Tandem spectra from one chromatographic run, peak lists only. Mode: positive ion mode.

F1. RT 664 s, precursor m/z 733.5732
733.570|0.13
731.571|0.07
717.568|0.06
716.567|0.23
715.563|0.40
689.521|0.05
478.331|0.03
477.329|0.03
447.347|0.05
437.332|0.03
312.294|0.03
294.211|0.15
293.206|1.00
205.195|0.06

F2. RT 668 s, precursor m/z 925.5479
925.541|0.15
923.529|0.19
647.229|0.13
646.237|0.28
645.229|1.00
628.207|0.09
627.211|0.18
595.193|0.10
570.216|0.05
569.204|0.18
556.236|0.07
554.244|0.05
552.206|0.17
551.206|0.20

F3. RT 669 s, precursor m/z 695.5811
695.578|1.00
693.595|0.09
693.484|0.06
677.595|0.07
423.359|0.13
311.292|0.06
209.074|0.06
203.178|0.06
197.129|0.06
177.167|0.07
152.069|0.06
135.118|0.06
125.093|0.06
111.082|0.07

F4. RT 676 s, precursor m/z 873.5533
873.559|0.56
871.572|0.06
597.279|0.12
596.255|0.42
595.256|1.00
594.242|0.33
592.272|0.06
536.233|0.27
535.234|0.84
533.258|0.06
521.220|0.08
503.246|0.15
146.823|0.05
137.131|0.06

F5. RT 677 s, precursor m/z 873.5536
873.554|0.43
597.253|0.08
596.260|0.51
595.255|1.00
594.249|0.26
593.275|0.03
537.248|0.06
536.239|0.26
535.234|0.57
533.255|0.02
503.241|0.03
462.196|0.02
461.356|0.02
243.216|0.02

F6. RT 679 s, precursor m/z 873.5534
873.551|0.43
871.557|0.02
597.258|0.05
596.255|0.32
595.255|1.00
595.166|0.01
594.250|0.21
593.276|0.02
567.264|0.02
563.222|0.02
537.237|0.04
536.234|0.26
535.232|0.56
235.155|0.01

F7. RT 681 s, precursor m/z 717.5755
717.578|0.58
715.567|0.15
671.505|0.09
445.336|0.16
423.353|0.13
307.164|0.09
295.187|0.08
294.212|0.14
293.205|1.00
288.203|0.07
227.177|0.07
189.163|0.07
153.054|0.07
133.091|0.07

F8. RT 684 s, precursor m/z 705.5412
689.556|0.10
688.529|0.21
687.536|0.26
460.320|0.40
459.323|1.00
438.339|0.11
437.336|0.38
422.347|0.12
409.344|0.08
233.148|0.10
224.070|0.07
187.153|0.09
160.115|0.08
97.058|0.08

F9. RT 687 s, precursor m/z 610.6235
608.531|0.12
607.531|0.06
565.566|0.13
328.338|0.08
327.333|0.38
312.314|0.04
311.313|0.14
310.309|0.67
309.329|0.21
300.308|0.11
299.303|0.23
283.285|0.13
282.278|1.00
281.293|0.33

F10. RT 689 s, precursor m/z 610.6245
608.525|0.05
607.533|0.03
566.575|0.08
565.570|0.09
328.342|0.06
327.334|0.25
311.314|0.19
310.309|1.00
309.324|0.15
300.306|0.06
299.304|0.31
283.280|0.19
282.277|0.88
281.293|0.22

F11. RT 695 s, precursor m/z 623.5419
622.028|1.00
558.011|0.10
540.002|0.19
477.984|0.06
476.003|0.07
457.980|0.04
415.967|0.04
413.974|0.04
405.352|0.05
331.943|0.04
205.196|0.04
177.160|0.04
159.118|0.04
137.127|0.04

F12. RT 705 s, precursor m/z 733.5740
733.573|1.00
731.552|0.08
715.558|0.07
690.550|0.07
590.504|0.07
519.278|0.08
477.343|0.09
459.330|0.19
432.330|0.07
249.147|0.07
230.161|0.09
193.118|0.08
149.132|0.09
137.090|0.07

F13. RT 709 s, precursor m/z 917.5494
917.546|0.13
899.531|0.08
860.532|0.08
641.266|0.17
640.249|0.28
639.257|0.59
622.235|0.15
621.235|1.00
580.229|0.10
579.226|0.15
561.204|0.08
536.248|0.10
517.218|0.08
139.062|0.07

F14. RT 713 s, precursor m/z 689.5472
689.541|1.00
687.557|0.04
463.361|0.04
462.335|0.07
461.337|0.36
453.347|0.06
434.315|0.03
423.359|0.06
271.205|0.03
215.145|0.04
189.162|0.04
165.162|0.04
163.142|0.06
139.067|0.04

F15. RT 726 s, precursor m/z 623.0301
623.035|1.00
621.422|0.13
558.013|0.29
540.005|0.64
477.989|0.28
475.985|0.18
455.988|0.13
413.978|0.14
395.964|0.10
393.974|0.16
351.965|0.13
331.953|0.20
289.946|0.13
190.975|0.10

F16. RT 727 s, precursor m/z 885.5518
885.558|0.51
883.528|0.02
858.569|0.02
857.566|0.02
610.273|0.02
609.261|0.11
608.259|0.51
607.255|1.00
606.245|0.06
591.268|0.05
549.243|0.04
548.238|0.23
547.233|0.66
95.083|0.03

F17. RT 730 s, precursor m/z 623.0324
623.031|0.81
558.016|0.40
541.027|0.10
540.006|1.00
477.987|0.46
475.991|0.25
457.980|0.14
455.983|0.15
415.969|0.15
413.975|0.24
393.971|0.36
373.962|0.11
333.946|0.11
331.955|0.12

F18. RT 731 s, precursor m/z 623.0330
623.032|1.00
558.017|0.25
541.010|0.13
540.005|0.89
477.986|0.40
476.000|0.17
457.981|0.06
455.987|0.16
415.971|0.13
413.971|0.06
393.971|0.20
373.964|0.07
353.954|0.07
331.953|0.13

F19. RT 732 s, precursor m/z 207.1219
166.113|0.12
166.094|0.24
166.059|0.06
165.112|0.50
164.101|0.06
163.093|0.15
150.062|0.07
149.088|0.17
148.084|1.00
148.059|0.07
124.082|0.43
124.038|0.06
107.069|0.08
104.050|0.07

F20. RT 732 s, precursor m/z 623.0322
623.034|0.95
558.015|0.33
541.010|0.10
540.005|1.00
477.987|0.35
475.991|0.20
455.988|0.19
415.974|0.14
413.977|0.13
393.969|0.16
391.973|0.07
351.961|0.07
331.951|0.11
289.943|0.06

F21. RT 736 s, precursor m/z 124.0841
124.085|1.00
122.093|0.05
121.085|0.07
107.069|0.07
107.055|0.12
106.064|0.07
96.075|0.05
95.049|0.03

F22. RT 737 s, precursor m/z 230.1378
230.138|1.00
213.103|0.04
190.114|0.07
189.110|0.11
173.088|0.07
172.088|0.05
149.080|0.27
148.084|0.61
140.055|0.03
131.062|0.04
125.087|0.06
124.084|0.30
108.065|0.05
107.058|0.23

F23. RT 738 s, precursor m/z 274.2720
274.271|1.00
272.146|0.05
257.265|0.06
256.259|0.16
254.247|0.09
231.132|0.06
230.244|0.06
230.136|0.05
174.089|0.05
150.103|0.08
136.083|0.04
125.098|0.05
106.084|0.09
102.088|0.07

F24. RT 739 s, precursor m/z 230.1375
230.139|1.00
213.109|0.02
190.119|0.05
189.112|0.18
172.085|0.06
149.080|0.26
148.084|0.32
131.060|0.03
125.087|0.07
124.084|0.39
108.062|0.02
107.058|0.12
106.055|0.02
104.046|0.03

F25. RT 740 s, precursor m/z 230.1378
230.138|1.00
228.119|0.02
214.123|0.02
213.111|0.02
190.112|0.02
189.110|0.07
172.083|0.02
150.084|0.02
149.077|0.19
148.084|0.23
131.057|0.02
125.085|0.03
124.083|0.43
107.057|0.17

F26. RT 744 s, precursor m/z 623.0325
623.031|0.97
558.015|0.33
541.007|0.13
540.005|1.00
477.988|0.37
475.991|0.24
457.983|0.07
455.987|0.18
415.970|0.16
413.975|0.12
393.970|0.25
351.957|0.09
331.951|0.11
289.940|0.08

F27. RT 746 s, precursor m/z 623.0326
623.032|0.97
558.016|0.29
541.007|0.14
540.006|1.00
477.988|0.41
475.994|0.22
455.987|0.18
415.971|0.12
413.975|0.13
393.970|0.22
351.960|0.08
331.953|0.12
329.955|0.06
289.940|0.07

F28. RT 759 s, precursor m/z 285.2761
254.885|0.14
241.939|0.08
239.066|0.09
238.982|0.09
226.894|1.00
225.895|0.23
224.897|0.30
217.075|0.11
208.888|0.09
198.880|0.09
196.899|0.10
186.916|0.11
180.890|0.10
146.058|0.09

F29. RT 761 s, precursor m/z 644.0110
644.011|1.00
636.838|0.07
622.027|0.13
602.022|0.20
562.047|0.12
538.214|0.09
508.827|0.07
484.899|0.07
458.671|0.07
438.844|0.07
414.793|0.07
363.995|0.06
265.883|0.07
228.973|0.07

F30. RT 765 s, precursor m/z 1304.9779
1304.976|0.21
1243.989|0.06
1105.879|0.06
1028.571|0.07
711.960|0.15
705.969|0.07
704.956|0.08
703.958|0.60
702.957|0.17
701.962|1.00
685.957|0.12
683.947|0.26
622.031|0.22
246.985|0.07

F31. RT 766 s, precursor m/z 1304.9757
1138.421|0.07
1131.637|0.05
970.412|0.06
711.944|0.10
704.954|0.10
703.957|0.40
702.960|0.08
701.961|1.00
685.938|0.07
684.972|0.06
683.947|0.14
622.034|0.37
583.750|0.06
293.965|0.06

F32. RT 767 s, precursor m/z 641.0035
623.042|0.31
622.042|1.00
603.055|0.40
602.022|0.94
601.968|0.30
577.884|0.30
503.819|0.31
482.895|0.31
481.179|0.38
475.963|0.30
473.392|0.35
423.407|0.37
301.097|0.36
96.049|0.29

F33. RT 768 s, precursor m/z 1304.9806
1304.982|0.32
816.697|0.07
724.964|0.12
713.953|0.07
711.956|0.22
704.959|0.10
703.955|0.48
703.029|0.07
702.959|0.21
701.958|1.00
685.950|0.19
683.951|0.21
622.030|0.15
266.907|0.07

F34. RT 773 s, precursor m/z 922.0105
922.008|1.00
800.153|0.06
792.978|0.06
763.739|0.06
705.978|0.09
696.861|0.07
689.233|0.08
623.022|0.10
622.021|0.43
326.987|0.06
305.129|0.08
301.133|0.11
299.049|0.06
210.964|0.06

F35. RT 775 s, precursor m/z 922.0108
922.010|1.00
831.027|0.05
794.841|0.05
792.592|0.07
729.931|0.06
678.472|0.05
644.001|0.08
623.034|0.09
622.026|0.20
523.287|0.05
370.762|0.06
330.849|0.06
301.147|0.09
132.970|0.05

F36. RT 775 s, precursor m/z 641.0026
622.027|0.68
603.031|0.18
602.022|1.00
597.132|0.15
532.759|0.21
485.020|0.16
444.753|0.15
439.046|0.16
423.007|0.20
368.943|0.16
292.791|0.15
145.048|0.19

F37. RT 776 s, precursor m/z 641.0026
641.009|0.38
623.054|0.14
622.026|0.22
603.026|0.12
602.027|1.00
570.641|0.15
558.969|0.14
520.279|0.13
475.782|0.14
411.973|0.14
393.967|0.12
360.801|0.12
350.832|0.12
200.938|0.14

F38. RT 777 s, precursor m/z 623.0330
623.031|0.92
558.017|0.34
541.006|0.11
540.005|1.00
477.988|0.35
475.992|0.23
457.981|0.07
455.986|0.20
415.970|0.13
413.975|0.14
393.969|0.23
351.958|0.08
331.952|0.12
289.941|0.06

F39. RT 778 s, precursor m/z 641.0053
641.006|0.32
638.127|0.20
622.039|0.30
603.022|0.47
602.023|1.00
497.265|0.29
467.163|0.24
433.322|0.20
420.946|0.22
417.137|0.23
414.993|0.20
402.983|0.21
358.974|0.39
325.025|0.23

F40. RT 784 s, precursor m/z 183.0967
159.967|0.10
149.987|0.08
136.948|0.36
131.972|0.77
128.935|0.08
123.076|0.07
118.941|0.14
117.978|0.09
117.945|0.08
116.974|0.08
115.052|0.08
113.961|0.49
99.052|0.07
97.966|1.00

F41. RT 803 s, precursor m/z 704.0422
646.007|0.07
644.009|1.00
622.032|0.14
602.009|0.10
582.023|0.10
539.812|0.07
517.982|0.06
513.156|0.06
438.824|0.06
393.974|0.06
391.965|0.06
382.910|0.06
357.207|0.05
211.065|0.08

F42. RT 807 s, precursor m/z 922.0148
922.012|1.00
904.865|0.05
880.893|0.05
789.983|0.08
644.009|0.05
622.025|0.18
516.295|0.06
447.088|0.04
125.030|0.07

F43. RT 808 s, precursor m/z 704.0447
646.025|0.08
645.018|0.14
644.007|1.00
622.050|0.07
602.021|0.18
521.997|0.07
507.926|0.06
457.981|0.06
406.949|0.06
356.105|0.07
316.941|0.06
300.043|0.06
299.111|0.06
221.069|0.06

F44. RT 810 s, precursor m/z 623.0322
623.031|0.95
558.015|0.34
541.008|0.13
540.005|1.00
477.987|0.40
475.992|0.24
457.982|0.08
455.986|0.20
415.972|0.12
413.975|0.16
393.969|0.24
353.954|0.06
351.958|0.08
331.951|0.13

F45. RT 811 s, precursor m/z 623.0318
623.033|0.90
558.016|0.31
541.009|0.11
540.006|1.00
477.990|0.40
475.993|0.23
457.984|0.06
455.988|0.21
415.972|0.13
413.977|0.13
393.971|0.22
351.959|0.08
331.952|0.11
289.943|0.07

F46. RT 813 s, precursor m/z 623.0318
623.031|0.94
558.016|0.31
541.010|0.13
540.005|1.00
477.988|0.39
475.993|0.25
457.983|0.06
455.986|0.20
415.972|0.13
413.974|0.14
393.969|0.22
351.958|0.08
331.953|0.12
289.942|0.07

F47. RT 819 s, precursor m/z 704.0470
645.004|0.06
644.011|1.00
602.024|0.11
528.134|0.06
498.988|0.06
435.898|0.06
420.076|0.05
415.073|0.05
375.203|0.06
315.164|0.05
315.036|0.05
311.256|0.06

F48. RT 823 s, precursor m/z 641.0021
634.899|0.20
603.039|0.18
602.021|1.00
549.021|0.24
521.225|0.21
456.003|0.21
233.047|0.19

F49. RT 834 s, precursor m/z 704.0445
659.982|0.06
645.014|0.16
644.014|1.00
622.037|0.11
602.023|0.18
578.934|0.06
576.873|0.05
526.503|0.07
498.861|0.08
450.894|0.06
318.942|0.06
277.902|0.05
261.060|0.08
158.953|0.07

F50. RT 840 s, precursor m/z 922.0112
922.017|1.00
644.012|0.10
638.662|0.08
491.120|0.06
484.797|0.06
476.976|0.08
360.939|0.07
272.767|0.05
244.034|0.05
239.125|0.05
238.949|0.06
193.124|0.07
175.042|0.05

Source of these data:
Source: Atta texana
Mass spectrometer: maXis
Material: fungus garden
Extract: dichloromethane-methanol (2:1)
Setting: fungus garden layer D
Method: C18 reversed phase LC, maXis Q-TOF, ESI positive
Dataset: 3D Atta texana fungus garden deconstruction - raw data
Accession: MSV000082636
